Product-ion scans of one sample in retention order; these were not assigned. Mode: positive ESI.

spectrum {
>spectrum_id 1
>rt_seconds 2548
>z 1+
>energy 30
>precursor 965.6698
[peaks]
72.4294 = 57
72.8398 = 57
91.5945 = 100
92.5135 = 68
117.4002 = 70
120.2398 = 67
130.2050 = 64
379.0497 = 75
391.8245 = 78
662.6335 = 82
}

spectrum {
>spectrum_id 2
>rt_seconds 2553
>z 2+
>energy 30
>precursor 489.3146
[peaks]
72.2443 = 9
73.0291 = 20
74.8119 = 8
87.0444 = 16
87.0766 = 7
89.0605 = 100
90.6985 = 7
91.5906 = 14
91.5955 = 12
94.2073 = 8
98.6030 = 9
102.0680 = 11
108.4820 = 7
133.0862 = 100
134.0893 = 9
149.1174 = 17
177.1125 = 33
221.1382 = 9
419.1385 = 10
}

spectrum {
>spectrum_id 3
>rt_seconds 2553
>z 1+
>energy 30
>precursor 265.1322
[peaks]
59.0500 = 5
78.9976 = 5
84.9605 = 100
87.0446 = 6
97.0082 = 27
101.0603 = 3
102.9709 = 20
112.8961 = 4
115.0752 = 2
120.9815 = 6
127.0730 = 26
139.0554 = 16
139.0728 = 25
145.0173 = 28
149.0237 = 7
163.0282 = 67
181.0388 = 11
181.1020 = 5
186.0441 = 2
205.0750 = 32
206.0798 = 3
223.0859 = 6
265.1337 = 4
}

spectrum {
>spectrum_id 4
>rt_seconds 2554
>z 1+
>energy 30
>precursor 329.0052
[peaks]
98.9848 = 100
159.0422 = 14
174.9925 = 9
176.9898 = 4
184.9697 = 6
227.0170 = 2
}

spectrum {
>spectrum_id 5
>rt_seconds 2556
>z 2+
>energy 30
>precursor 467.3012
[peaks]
73.0292 = 6
81.7958 = 6
87.0450 = 7
89.0606 = 100
90.0640 = 6
91.5918 = 51
100.9061 = 6
102.0680 = 8
105.3719 = 6
114.1539 = 7
114.8402 = 7
122.4934 = 6
124.0818 = 11
133.0862 = 84
146.0946 = 6
149.1180 = 14
173.0055 = 6
177.1131 = 25
221.1382 = 11
437.7342 = 7
462.4796 = 6
685.8184 = 8
}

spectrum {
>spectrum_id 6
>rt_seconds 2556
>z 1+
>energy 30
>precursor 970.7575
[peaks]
69.0708 = 22
79.0553 = 25
81.0707 = 61
95.0866 = 20
97.1021 = 23
107.0863 = 26
109.1021 = 100
395.2925 = 25
464.8486 = 22
952.6105 = 33
959.4819 = 25
}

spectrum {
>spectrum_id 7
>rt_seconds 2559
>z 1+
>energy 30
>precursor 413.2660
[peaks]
67.9813 = 9
226.9671 = 27
251.0036 = 63
269.0136 = 100
311.0620 = 50
402.0151 = 12
413.2682 = 16
}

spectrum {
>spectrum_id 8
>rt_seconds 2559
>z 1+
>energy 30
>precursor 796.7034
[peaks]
81.0708 = 39
109.1021 = 96
173.1170 = 39
344.1384 = 29
352.3284 = 29
485.9116 = 32
495.4044 = 100
607.5643 = 45
776.0263 = 38
}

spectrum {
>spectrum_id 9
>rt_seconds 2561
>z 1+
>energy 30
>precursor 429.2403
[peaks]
59.0264 = 51
76.0496 = 58
327.0776 = 100
373.2850 = 78
}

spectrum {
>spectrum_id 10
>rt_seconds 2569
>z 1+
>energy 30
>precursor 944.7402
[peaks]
67.0552 = 47
69.0707 = 32
69.9754 = 36
81.0708 = 46
109.1021 = 100
125.0964 = 39
315.0954 = 46
440.9318 = 42
565.1729 = 52
618.8326 = 46
}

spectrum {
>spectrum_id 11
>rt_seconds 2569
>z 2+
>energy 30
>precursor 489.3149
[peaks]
69.2795 = 5
73.0291 = 10
73.7267 = 6
80.0555 = 7
87.0447 = 21
87.0809 = 7
89.0606 = 100
90.6364 = 5
91.5928 = 59
112.8211 = 6
124.0813 = 11
131.0710 = 11
133.0864 = 81
149.1167 = 13
177.1128 = 24
221.1391 = 8
257.9651 = 7
396.0703 = 7
917.1938 = 7
941.6190 = 7
}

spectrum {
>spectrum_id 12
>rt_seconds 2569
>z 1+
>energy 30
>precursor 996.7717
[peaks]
72.0299 = 25
81.0706 = 40
95.0865 = 26
109.1017 = 100
145.1765 = 29
319.0859 = 30
389.2527 = 33
410.0685 = 29
427.3134 = 35
616.8276 = 38
762.5483 = 29
776.2697 = 30
}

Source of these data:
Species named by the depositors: Reticulitermes speratus
MS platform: Q Exactive
This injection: isolate: PKMC_MT552; organism: Reticulitermes speratus; sex: male
Accession: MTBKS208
